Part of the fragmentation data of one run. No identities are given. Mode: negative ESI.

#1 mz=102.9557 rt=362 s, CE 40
80.0724 100

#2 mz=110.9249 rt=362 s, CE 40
68.9949 53
110.9250 100

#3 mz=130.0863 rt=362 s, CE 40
61.9871 27
130.0865 100

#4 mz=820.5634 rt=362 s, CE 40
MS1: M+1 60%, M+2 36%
61.9874 22
78.9580 8
281.2485 100
281.3203 4
282.2519 12
506.3251 4
770.5700 34
771.5729 17

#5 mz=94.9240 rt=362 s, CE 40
78.9577 12
80.1461 1
94.9239 100

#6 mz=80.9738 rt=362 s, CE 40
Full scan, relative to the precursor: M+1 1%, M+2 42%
80.9157 100

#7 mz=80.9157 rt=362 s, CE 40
80.9157 100

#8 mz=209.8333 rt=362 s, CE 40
61.9872 100

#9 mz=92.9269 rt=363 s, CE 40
92.9270 100

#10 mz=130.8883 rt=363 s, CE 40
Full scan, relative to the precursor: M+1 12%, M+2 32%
85.0654 1
115.9190 2
130.8883 100

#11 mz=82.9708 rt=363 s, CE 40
52.0264 100

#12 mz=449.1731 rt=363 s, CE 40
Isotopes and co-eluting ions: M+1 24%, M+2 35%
69.0383 35
78.9580 42
253.2188 48
303.0709 100

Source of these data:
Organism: Homo sapiens
MS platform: Thermo Q Exactive HF-X Orbitrap
Study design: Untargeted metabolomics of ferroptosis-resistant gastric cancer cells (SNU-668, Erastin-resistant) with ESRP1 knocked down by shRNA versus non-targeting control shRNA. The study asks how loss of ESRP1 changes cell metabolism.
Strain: SNU-668 Erastin-resistant
Genotype: ESRP1 knockdown (shRNA)
Method: negative ion mode
Material: gastric cancer cells
Sample: treatment: Knockout
Dataset: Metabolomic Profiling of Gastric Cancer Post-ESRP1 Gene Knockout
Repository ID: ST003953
